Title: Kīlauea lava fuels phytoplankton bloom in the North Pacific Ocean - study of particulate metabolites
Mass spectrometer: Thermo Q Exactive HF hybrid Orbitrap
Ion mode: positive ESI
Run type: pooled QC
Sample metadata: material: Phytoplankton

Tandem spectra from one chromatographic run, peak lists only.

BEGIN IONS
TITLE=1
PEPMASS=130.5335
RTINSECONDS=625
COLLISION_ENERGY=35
78.9977 12
88.9531 8
97.0081 100
106.9634 3
120.0239 41
125.0030 3
END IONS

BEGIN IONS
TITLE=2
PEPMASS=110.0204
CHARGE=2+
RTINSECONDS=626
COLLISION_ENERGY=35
77.9994 7
86.0069 7
86.5062 3
87.0046 100
96.0098 19
98.5125 16
113.9640 25
131.9744 14
154.9903 2
220.0894 4
END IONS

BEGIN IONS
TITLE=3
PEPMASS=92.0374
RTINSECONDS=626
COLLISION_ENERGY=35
52.0190 100
65.0268 14
65.0393 11
92.0374 17
END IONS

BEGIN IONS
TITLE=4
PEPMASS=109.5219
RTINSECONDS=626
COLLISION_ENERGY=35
67.0549 3
77.9992 5
81.0705 2
86.0069 27
87.0046 100
95.0120 6
96.0097 18
END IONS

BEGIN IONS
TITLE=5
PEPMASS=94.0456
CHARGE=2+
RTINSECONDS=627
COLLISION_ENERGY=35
62.0246 3
71.0298 100
80.0350 29
82.5377 21
91.5430 4
94.0456 3
100.0248 4
END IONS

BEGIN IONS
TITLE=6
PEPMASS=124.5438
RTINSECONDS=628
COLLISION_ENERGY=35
83.0609 26
101.0255 100
119.0359 37
END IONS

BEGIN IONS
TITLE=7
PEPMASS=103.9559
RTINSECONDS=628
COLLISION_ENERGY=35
56.9616 7
56.9656 9
58.0659 98
60.9585 44
61.0403 7
62.9298 100
72.0098 9
80.0166 7
81.0149 20
89.0221 8
END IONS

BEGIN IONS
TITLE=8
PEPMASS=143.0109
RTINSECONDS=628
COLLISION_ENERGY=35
60.9585 8
72.9377 14
101.0712 7
102.0133 8
113.9640 37
118.9677 34
119.9878 11
120.0238 100
131.9743 21
137.9984 11
END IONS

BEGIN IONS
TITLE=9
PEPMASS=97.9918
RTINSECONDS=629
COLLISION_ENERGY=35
56.9655 100
END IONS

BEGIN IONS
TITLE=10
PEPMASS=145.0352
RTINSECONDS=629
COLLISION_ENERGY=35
62.9298 7
103.9560 7
121.9663 100
122.0194 9
END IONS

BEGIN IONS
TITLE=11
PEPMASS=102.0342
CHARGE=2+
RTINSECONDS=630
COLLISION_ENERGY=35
56.9655 96
58.5053 8
59.0611 18
67.5105 25
70.0133 14
76.5158 14
79.0185 100
88.0237 70
90.5263 9
97.0287 8
END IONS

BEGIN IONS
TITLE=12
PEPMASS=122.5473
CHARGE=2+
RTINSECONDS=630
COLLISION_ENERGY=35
50.4655 18
55.6109 19
79.0186 26
82.0144 33
84.0419 19
88.0236 19
100.0247 90
118.0353 31
212.3372 20
220.4815 100
END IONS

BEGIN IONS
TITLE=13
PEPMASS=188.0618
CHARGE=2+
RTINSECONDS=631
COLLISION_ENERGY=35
57.0707 68
88.0221 15
165.0457 17
174.0510 22
219.0021 20
219.0156 35
231.9951 77
250.0055 100
255.0110 42
273.0215 25
END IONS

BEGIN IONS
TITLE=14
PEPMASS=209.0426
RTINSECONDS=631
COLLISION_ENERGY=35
57.0706 27
84.9603 100
102.9706 15
120.9810 5
125.9864 18
143.9968 20
146.0196 4
149.0597 7
165.0457 6
174.0513 7
END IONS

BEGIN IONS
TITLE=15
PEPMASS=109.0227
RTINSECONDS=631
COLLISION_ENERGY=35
62.0785 7
62.9795 6
63.0002 6
67.0550 8
77.0017 9
85.0074 31
86.0069 100
109.0227 9
END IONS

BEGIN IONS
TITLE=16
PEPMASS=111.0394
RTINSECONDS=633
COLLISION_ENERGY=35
77.9994 7
87.0046 100
88.0047 8
96.0098 19
97.0099 8
END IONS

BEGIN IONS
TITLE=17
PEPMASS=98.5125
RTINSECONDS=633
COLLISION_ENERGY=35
56.9655 100
END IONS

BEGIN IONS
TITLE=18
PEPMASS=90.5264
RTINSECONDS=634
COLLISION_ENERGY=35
56.9655 100
66.9129 42
72.0814 53
80.9614 38
87.0045 42
87.9147 42
END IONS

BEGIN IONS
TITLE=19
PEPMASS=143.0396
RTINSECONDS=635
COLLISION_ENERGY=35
72.9379 7
97.0079 7
101.0712 7
113.9640 35
118.9676 33
119.9879 9
120.0238 100
131.9742 19
137.9982 15
143.0399 10
END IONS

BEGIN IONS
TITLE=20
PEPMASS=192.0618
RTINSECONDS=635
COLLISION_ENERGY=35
80.9485 22
100.0250 17
105.9632 38
110.0090 16
113.9640 12
128.0194 100
131.9747 16
133.0648 34
146.0296 26
151.0350 14
END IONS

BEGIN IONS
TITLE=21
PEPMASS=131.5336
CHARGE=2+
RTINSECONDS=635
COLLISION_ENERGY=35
90.9037 8
97.0081 9
99.0037 37
107.9509 5
122.0195 100
125.9612 6
145.0353 10
148.9770 10
150.0142 28
219.7894 26
END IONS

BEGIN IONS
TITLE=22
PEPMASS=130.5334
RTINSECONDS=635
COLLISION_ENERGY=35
78.9977 15
79.0459 2
85.0075 2
88.9531 9
97.0080 100
97.1359 2
102.0133 3
120.0238 41
125.9613 2
END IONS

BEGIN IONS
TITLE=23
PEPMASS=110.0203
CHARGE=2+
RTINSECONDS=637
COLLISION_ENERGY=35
77.9994 7
86.0070 5
86.5062 3
87.0046 100
96.0098 18
98.5125 16
111.9688 2
113.9640 25
131.9743 13
220.0903 4
END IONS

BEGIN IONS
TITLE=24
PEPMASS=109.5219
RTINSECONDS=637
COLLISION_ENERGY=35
67.0548 3
77.9993 6
86.0069 22
87.0046 100
95.0122 4
96.0098 20
END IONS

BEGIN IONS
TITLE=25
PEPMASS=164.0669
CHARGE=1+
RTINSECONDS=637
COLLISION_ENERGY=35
82.0144 20
100.0248 100
105.0339 85
106.0373 5
113.9641 5
118.0352 43
122.0193 3
123.0405 13
131.9742 2
141.0510 6
END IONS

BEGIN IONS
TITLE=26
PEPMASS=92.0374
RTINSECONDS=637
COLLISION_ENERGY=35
52.0190 100
65.0267 17
92.0372 10
END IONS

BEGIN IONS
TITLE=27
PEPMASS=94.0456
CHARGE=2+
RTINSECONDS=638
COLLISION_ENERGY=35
62.0245 3
71.0298 100
80.0350 34
82.5377 23
91.5428 5
100.0248 4
END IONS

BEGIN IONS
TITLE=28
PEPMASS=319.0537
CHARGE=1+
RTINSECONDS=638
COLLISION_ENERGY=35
80.9485 5
197.0124 4
213.9845 7
230.8803 6
231.9950 100
250.0056 92
255.0115 11
264.8841 4
272.8545 4
273.0216 6
END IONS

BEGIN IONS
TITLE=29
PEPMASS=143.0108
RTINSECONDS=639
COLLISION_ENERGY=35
56.9430 12
60.9585 12
72.9378 13
97.0083 8
113.9640 40
118.9677 44
119.9881 14
120.0238 100
131.9744 18
137.9985 9
END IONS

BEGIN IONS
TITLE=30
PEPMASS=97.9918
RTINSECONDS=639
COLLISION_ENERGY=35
56.9655 100
END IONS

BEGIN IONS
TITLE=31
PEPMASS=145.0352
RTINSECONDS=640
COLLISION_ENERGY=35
62.9298 6
103.9560 6
121.9663 100
122.0194 8
END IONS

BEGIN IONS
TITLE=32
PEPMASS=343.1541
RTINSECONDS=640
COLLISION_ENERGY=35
56.0509 17
80.9484 33
105.0339 100
163.0754 73
233.0557 20
234.9690 20
END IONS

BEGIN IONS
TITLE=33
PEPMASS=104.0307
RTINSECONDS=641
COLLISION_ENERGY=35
58.0659 100
58.9616 9
59.9617 8
60.9583 35
62.9298 80
81.0148 24
83.0313 7
90.0202 13
97.0081 10
END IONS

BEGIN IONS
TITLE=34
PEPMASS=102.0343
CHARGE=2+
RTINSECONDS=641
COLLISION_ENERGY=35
56.9655 100
58.5052 11
59.0611 18
67.5105 25
70.0132 14
76.5158 15
79.0184 93
88.0237 76
90.5263 8
99.5314 8
END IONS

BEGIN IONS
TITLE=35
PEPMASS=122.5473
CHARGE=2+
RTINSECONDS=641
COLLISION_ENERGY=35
67.1004 26
79.0183 21
82.0144 23
100.0247 94
118.0354 22
125.6454 19
165.4541 18
219.7579 100
219.7716 46
220.9007 19
END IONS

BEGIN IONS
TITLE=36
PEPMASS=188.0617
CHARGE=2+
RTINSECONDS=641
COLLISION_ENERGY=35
57.0706 68
88.0221 23
137.0146 23
165.0454 20
174.0508 17
220.4944 21
231.9951 100
250.0056 89
255.0107 39
273.0217 23
END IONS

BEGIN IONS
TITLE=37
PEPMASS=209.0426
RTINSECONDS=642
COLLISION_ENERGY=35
57.0706 40
84.9602 100
102.9706 15
125.9863 19
137.0145 8
143.9967 19
146.0198 7
149.0596 7
165.0455 13
174.0509 12
END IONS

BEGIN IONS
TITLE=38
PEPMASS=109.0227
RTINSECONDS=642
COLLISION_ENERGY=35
58.0616 6
67.0549 15
77.0016 8
85.0073 37
86.0070 100
94.0128 10
95.0121 31
END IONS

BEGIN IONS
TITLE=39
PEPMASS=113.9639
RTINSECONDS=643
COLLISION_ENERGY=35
69.0705 4
71.9408 4
72.9378 100
79.0548 4
90.9482 37
96.0812 8
108.9585 6
113.9640 25
END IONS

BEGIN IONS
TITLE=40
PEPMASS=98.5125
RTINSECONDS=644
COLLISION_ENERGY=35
56.9655 100
END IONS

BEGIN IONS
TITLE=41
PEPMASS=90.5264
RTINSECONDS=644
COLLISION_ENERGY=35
72.0814 100
75.8872 65
87.0047 98
END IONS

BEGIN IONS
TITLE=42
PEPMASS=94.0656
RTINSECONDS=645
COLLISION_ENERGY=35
62.0245 4
71.0298 100
80.0350 27
94.0656 34
END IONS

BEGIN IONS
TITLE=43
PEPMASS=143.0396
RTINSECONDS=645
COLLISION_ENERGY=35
60.9584 12
72.9378 10
101.0715 10
113.9639 38
118.9676 32
119.9878 17
120.0238 100
131.9743 16
137.9981 16
143.0395 11
END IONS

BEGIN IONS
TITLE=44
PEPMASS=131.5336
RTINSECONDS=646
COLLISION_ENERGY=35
89.9406 5
90.9038 11
97.0080 9
99.0037 42
122.0195 100
END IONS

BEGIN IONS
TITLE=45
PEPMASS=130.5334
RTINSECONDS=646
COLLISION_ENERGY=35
73.9414 2
78.9976 15
88.9532 9
97.0081 100
120.0239 39
125.0027 3
125.9613 3
END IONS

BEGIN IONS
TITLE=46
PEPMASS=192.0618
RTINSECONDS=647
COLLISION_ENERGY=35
80.9484 13
105.9635 31
111.0183 10
119.0496 27
128.0194 100
133.0649 22
141.9591 11
146.0300 38
151.0347 12
190.2263 10
END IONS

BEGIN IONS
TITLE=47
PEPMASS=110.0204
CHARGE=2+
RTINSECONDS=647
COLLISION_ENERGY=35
77.9994 6
86.0070 6
86.5060 2
87.0046 100
89.5073 2
96.0098 15
98.5125 17
113.9640 23
131.9744 11
220.0873 2
END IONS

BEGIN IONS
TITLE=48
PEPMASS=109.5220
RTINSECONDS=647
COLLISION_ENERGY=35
77.0018 2
77.9994 6
81.0706 2
86.0070 24
87.0046 100
95.0122 7
96.0098 19
98.0140 2
END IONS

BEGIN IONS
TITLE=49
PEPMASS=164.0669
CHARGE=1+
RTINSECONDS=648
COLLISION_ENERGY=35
82.0144 19
100.0248 100
105.0339 26
113.9639 4
118.0352 44
121.9581 3
122.0194 4
123.0405 15
139.9857 3
141.0509 8
END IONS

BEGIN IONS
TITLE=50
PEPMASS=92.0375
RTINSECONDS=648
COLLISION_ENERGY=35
52.0190 100
65.0267 17
66.0220 8
66.8820 7
92.0375 12
END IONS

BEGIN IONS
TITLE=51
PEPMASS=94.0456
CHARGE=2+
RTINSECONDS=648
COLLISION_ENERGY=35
62.0246 4
71.0298 100
80.0350 22
82.5377 19
91.5429 3
100.0248 5
END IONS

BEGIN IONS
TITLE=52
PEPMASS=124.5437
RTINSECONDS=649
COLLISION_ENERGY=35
82.9577 19
83.0151 25
83.0609 43
101.0254 100
102.0224 31
119.0359 58
END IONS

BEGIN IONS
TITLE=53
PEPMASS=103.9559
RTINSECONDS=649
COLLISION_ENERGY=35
58.0659 100
60.0816 8
60.9584 25
62.9298 76
81.0151 21
90.0202 21
END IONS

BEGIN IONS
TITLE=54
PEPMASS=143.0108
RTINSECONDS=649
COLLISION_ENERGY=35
56.9430 8
72.9379 10
90.9483 7
101.0714 13
113.9640 46
118.9676 43
119.9881 14
120.0238 100
131.9743 15
137.9983 18
END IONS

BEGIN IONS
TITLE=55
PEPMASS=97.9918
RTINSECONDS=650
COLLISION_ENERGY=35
56.9655 100
END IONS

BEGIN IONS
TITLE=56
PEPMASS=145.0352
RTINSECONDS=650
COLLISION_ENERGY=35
62.9298 7
103.9560 6
121.9664 100
122.0195 8
END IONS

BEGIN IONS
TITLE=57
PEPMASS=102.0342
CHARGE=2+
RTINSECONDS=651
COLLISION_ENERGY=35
56.9655 100
58.5054 8
59.0612 18
67.5105 29
70.0133 9
76.5158 16
79.0185 98
88.0237 58
90.5263 11
97.0288 6
END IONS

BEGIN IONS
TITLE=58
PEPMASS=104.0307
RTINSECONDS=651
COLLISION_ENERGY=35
58.0659 100
58.9615 8
60.9584 22
62.9298 77
80.0164 9
81.0148 28
90.0200 14
97.0079 13
END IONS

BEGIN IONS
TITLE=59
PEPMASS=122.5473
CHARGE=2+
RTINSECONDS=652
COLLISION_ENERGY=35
79.0185 27
82.0145 33
88.0237 18
100.0248 100
112.1726 14
118.0356 25
211.9464 14
219.7526 28
219.7656 60
222.7619 13
END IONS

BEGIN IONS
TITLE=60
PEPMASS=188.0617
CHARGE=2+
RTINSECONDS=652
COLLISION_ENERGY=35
57.0706 86
88.0220 18
137.0143 20
146.0195 16
174.0510 22
220.4838 34
231.9950 100
250.0054 99
255.0108 37
273.0222 24
END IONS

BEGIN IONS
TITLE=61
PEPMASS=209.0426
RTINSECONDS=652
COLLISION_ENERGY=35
57.0706 35
84.9603 100
102.9707 16
125.9864 20
137.0146 6
143.9969 22
146.0199 6
149.0598 6
165.0459 10
174.0510 10
END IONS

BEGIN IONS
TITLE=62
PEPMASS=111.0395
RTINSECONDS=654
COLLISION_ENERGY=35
77.9995 6
87.0046 100
88.0047 7
96.0098 18
97.0101 7
END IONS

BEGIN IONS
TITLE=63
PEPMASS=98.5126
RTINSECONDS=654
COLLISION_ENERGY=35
56.9656 100
END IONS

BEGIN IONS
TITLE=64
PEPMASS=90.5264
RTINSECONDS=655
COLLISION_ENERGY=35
56.9657 61
72.0451 67
72.0814 100
END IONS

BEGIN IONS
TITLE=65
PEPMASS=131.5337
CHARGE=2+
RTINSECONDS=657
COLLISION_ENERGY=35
90.9037 10
97.0079 10
99.0038 33
122.0195 100
125.9613 5
145.0353 12
148.9769 11
149.9402 5
150.0140 22
219.7880 33
END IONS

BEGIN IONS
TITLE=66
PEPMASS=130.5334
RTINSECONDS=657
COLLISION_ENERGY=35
78.9977 11
88.9531 10
97.0081 100
102.0138 3
107.9509 4
120.0238 40
125.9613 3
END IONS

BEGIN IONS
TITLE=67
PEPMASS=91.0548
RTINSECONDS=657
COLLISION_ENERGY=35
55.9768 1
56.9655 1
65.0393 9
72.0816 1
91.0548 100
END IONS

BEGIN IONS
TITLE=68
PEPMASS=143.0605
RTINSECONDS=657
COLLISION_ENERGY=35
56.9430 7
60.9585 11
72.9378 13
97.0082 11
113.9640 38
118.9677 46
119.9881 14
120.0238 100
131.9744 17
137.9983 21
END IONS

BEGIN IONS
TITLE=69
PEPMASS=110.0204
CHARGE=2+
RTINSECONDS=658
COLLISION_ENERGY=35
77.9994 6
86.0069 7
86.5061 4
87.0046 100
96.0098 19
98.5125 22
113.9640 25
131.9744 12
220.0885 4
END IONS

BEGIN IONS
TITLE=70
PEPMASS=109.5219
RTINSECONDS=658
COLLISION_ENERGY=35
67.0549 4
77.0016 2
77.9994 8
86.0069 29
87.0046 100
95.0121 7
96.0098 23
END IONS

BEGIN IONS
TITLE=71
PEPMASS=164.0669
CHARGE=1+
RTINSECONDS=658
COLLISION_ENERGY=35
82.0144 19
100.0248 100
105.0339 17
113.9640 5
118.0352 42
122.0193 4
123.0405 12
131.9743 3
139.9857 3
141.0510 8
END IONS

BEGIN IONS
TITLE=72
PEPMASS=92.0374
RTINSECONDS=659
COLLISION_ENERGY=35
52.0190 58
65.0267 13
65.0393 100
END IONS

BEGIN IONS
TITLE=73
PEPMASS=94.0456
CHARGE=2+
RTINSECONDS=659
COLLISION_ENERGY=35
62.0246 3
71.0298 100
80.0350 27
82.5377 20
91.5429 2
100.0249 4
END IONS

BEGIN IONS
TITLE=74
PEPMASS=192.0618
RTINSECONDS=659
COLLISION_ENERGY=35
56.9820 9
105.9633 20
110.0089 11
119.0493 15
128.0194 100
132.0956 8
133.0649 23
146.0298 20
149.9403 10
150.0266 23
END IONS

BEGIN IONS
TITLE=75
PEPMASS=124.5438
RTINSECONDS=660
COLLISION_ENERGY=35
59.9847 19
76.9371 20
83.0610 43
94.9128 19
100.0247 24
101.0254 100
102.0225 28
119.0359 25
120.0326 24
121.8354 20
END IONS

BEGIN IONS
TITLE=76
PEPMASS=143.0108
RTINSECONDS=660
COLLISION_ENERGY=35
60.9583 10
72.9379 8
90.9484 10
97.0080 8
113.9641 37
118.9676 61
119.9879 20
120.0238 100
131.9745 14
137.9982 11
END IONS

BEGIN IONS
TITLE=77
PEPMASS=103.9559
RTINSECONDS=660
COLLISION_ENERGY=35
58.0659 100
60.9584 25
62.9298 95
80.0165 17
81.0149 31
86.0403 8
90.0202 20
99.0251 8
END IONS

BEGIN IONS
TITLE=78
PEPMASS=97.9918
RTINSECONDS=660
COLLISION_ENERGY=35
56.9656 100
END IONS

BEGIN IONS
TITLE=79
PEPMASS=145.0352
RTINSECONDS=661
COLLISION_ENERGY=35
62.9298 7
103.9560 7
121.9664 100
122.0195 8
END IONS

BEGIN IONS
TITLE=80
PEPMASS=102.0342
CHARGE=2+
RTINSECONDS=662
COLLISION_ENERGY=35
56.9656 94
58.5053 10
59.0611 19
67.5106 22
70.0132 10
76.5159 11
79.0185 100
88.0237 67
90.5263 10
99.5316 10
END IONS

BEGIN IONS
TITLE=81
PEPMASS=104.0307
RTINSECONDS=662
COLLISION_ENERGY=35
51.9970 7
58.0659 100
58.9615 9
60.0453 10
60.9584 24
62.9298 77
81.0149 19
90.0201 17
97.0082 10
END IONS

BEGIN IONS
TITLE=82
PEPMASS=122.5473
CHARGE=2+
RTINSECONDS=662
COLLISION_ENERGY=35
58.3733 17
78.5721 16
82.0144 29
88.0241 19
100.0248 100
108.7276 16
128.7135 16
220.7018 64
220.7147 33
222.8632 15
END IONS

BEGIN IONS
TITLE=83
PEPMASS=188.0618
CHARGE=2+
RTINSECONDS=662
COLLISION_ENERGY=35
57.0706 61
88.0221 27
137.0146 13
174.0514 18
213.9848 17
220.4905 33
231.9951 100
250.0056 83
255.0110 38
273.0209 16
END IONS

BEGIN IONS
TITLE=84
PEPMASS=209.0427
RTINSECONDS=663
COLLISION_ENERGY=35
57.0706 26
84.9603 100
102.9707 17
120.9811 3
125.9864 15
137.0145 4
143.9968 21
149.0599 7
165.0460 7
174.0510 9
END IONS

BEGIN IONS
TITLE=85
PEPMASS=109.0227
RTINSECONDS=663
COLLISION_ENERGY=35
74.0259 8
81.0704 10
85.0074 48
86.0069 100
94.0125 12
95.0120 33
103.0148 8
104.8652 7
END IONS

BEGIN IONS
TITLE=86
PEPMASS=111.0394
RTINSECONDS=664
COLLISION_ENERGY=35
77.9993 6
87.0046 100
88.0048 6
96.0098 19
97.0099 7
END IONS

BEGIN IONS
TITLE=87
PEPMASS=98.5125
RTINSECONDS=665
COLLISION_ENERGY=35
56.9655 100
END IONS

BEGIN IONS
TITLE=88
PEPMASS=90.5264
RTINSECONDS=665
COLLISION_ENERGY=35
56.9656 100
57.0565 57
72.0816 92
END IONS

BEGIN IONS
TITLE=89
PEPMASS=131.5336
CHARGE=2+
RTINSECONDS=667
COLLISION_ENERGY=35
90.9037 12
97.0079 11
99.0037 44
122.0194 100
125.9611 8
134.6408 5
145.0353 7
148.9771 10
150.0141 17
220.5109 28
END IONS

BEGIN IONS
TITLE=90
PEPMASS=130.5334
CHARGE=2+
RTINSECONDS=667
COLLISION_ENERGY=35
78.9977 15
88.9531 14
97.0081 100
120.0239 38
148.0186 11
189.7888 3
219.1998 27
233.2309 3
234.3904 3
238.6788 3
END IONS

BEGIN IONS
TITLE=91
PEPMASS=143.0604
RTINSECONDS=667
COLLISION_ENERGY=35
60.9584 13
72.9379 7
90.9480 8
101.0711 11
113.9640 26
118.9676 45
119.9880 19
120.0238 100
131.9744 13
137.9982 17
END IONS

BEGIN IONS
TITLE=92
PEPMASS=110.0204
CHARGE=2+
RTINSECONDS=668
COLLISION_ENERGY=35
77.9993 6
86.0069 5
86.5061 3
87.0046 100
96.0098 16
98.5125 16
113.9639 24
131.9743 12
220.0924 6
END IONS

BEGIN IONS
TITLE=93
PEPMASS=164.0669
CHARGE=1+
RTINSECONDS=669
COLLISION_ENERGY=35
82.0144 20
100.0248 100
105.0338 11
113.9639 3
118.0352 44
122.0194 4
123.0405 14
139.9854 3
141.0509 9
END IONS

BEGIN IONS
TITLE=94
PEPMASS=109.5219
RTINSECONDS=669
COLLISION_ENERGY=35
77.9995 6
86.0069 29
87.0046 100
95.0122 4
96.0098 18
END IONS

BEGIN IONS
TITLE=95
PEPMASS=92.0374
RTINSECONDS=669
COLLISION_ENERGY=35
52.0190 100
65.0266 11
65.0392 18
81.0066 8
92.0373 14
END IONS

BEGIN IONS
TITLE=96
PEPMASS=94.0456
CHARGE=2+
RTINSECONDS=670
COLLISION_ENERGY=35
62.0245 4
71.0298 100
80.0350 37
82.5377 24
91.5429 4
100.0249 5
END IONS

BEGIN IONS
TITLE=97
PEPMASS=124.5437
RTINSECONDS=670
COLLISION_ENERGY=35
83.0610 26
92.1173 13
101.0254 100
102.0223 32
105.9454 15
119.0360 26
END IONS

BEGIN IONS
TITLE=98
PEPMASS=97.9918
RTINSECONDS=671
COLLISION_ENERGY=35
56.0503 2
56.9655 100
END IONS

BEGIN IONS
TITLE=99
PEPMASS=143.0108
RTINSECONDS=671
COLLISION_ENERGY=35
56.9429 11
72.9377 19
90.9481 12
97.0080 11
113.9640 54
118.9675 63
119.9883 14
120.0239 100
131.9741 18
137.9979 20
END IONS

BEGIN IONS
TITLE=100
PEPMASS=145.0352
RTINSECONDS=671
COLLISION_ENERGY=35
62.9298 6
103.9560 7
121.9664 100
122.0194 8
END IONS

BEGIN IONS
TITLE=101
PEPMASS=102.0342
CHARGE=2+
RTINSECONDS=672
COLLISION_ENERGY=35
56.9655 100
58.5054 9
59.0612 18
67.5106 27
70.0131 12
76.5158 22
79.0185 96
88.0237 73
90.5264 14
99.5316 10
END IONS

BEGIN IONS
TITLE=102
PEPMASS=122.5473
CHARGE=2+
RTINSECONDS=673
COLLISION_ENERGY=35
51.3401 13
82.0144 33
88.6077 15
100.0248 100
110.0535 18
118.0353 24
183.1752 14
220.7057 99
229.6796 13
241.2161 13
END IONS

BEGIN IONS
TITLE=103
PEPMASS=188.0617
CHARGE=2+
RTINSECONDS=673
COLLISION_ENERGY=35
57.0706 94
88.0221 33
146.0198 24
165.0458 21
174.0511 30
220.4258 58
231.9949 94
250.0058 100
255.0107 45
273.0213 29
END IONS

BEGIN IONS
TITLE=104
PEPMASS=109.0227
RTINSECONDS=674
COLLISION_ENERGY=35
77.0018 8
85.0074 32
86.0069 100
92.9758 6
95.0120 14
END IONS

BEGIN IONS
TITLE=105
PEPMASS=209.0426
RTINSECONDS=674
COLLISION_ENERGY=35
57.0706 24
84.9603 100
102.9706 16
120.9811 5
125.9864 17
143.9968 19
146.0199 4
149.0598 5
165.0458 9
174.0510 6
END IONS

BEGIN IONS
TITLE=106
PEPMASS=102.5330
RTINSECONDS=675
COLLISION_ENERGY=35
56.9655 100
60.9584 2
70.0133 13
74.0606 3
79.0184 93
88.0236 76
97.0291 3
END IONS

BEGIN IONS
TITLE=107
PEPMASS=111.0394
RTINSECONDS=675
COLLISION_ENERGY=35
77.9994 7
87.0046 100
88.0047 9
96.0098 19
97.0100 7
END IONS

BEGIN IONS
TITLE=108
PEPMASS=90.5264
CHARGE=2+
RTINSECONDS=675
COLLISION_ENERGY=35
50.3299 57
57.2858 56
66.5513 59
72.0814 100
78.9514 60
94.3724 61
96.9374 57
143.9967 61
153.1575 73
167.2935 69
END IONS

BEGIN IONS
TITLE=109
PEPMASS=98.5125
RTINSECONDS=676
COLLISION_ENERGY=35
56.9655 100
END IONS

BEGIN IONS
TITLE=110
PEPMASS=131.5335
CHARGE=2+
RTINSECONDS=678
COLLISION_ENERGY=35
90.9035 5
97.0079 9
99.0036 29
107.7250 5
122.0194 100
125.9608 5
145.0351 9
148.9769 11
150.0141 26
219.7852 34
END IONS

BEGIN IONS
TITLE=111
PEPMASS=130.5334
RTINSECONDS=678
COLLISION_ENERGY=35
74.0969 3
78.9975 10
84.0447 4
84.0764 3
88.9530 9
97.0080 100
98.0913 3
120.0189 5
120.0237 37
END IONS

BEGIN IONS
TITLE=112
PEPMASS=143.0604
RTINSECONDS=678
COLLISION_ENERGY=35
56.9430 9
72.9378 14
100.0333 9
101.0714 15
113.9640 36
118.9674 51
119.9878 17
120.0238 100
131.9743 16
137.9980 12
END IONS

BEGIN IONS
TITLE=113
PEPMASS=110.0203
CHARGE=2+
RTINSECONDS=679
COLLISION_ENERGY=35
77.9994 7
86.0069 5
86.5061 2
87.0046 100
96.0098 20
98.5125 21
113.9640 26
131.9743 13
220.0892 5
END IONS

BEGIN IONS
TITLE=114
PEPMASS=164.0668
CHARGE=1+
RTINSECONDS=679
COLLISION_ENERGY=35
82.0143 21
100.0248 100
105.0338 10
113.9641 3
118.0352 48
122.0193 5
123.0406 14
131.9745 2
139.9855 3
141.0509 7
END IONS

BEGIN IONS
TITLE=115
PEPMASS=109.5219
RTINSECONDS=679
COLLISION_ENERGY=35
77.9993 3
86.0069 24
87.0046 100
95.0123 4
96.0098 18
105.0152 2
END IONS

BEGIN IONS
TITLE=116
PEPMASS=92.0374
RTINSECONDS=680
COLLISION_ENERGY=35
52.0190 100
65.0393 12
66.0220 7
92.0375 9
END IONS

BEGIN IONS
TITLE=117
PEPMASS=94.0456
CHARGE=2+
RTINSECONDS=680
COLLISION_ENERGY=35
62.0245 3
71.0297 100
80.0350 30
82.5377 23
91.5429 4
94.0456 4
100.0248 4
118.0350 3
END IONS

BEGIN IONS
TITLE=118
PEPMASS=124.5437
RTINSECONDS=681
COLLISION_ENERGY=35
63.9751 18
65.9012 18
83.0152 23
83.0610 50
101.0252 100
102.0223 47
117.0221 18
119.0360 42
END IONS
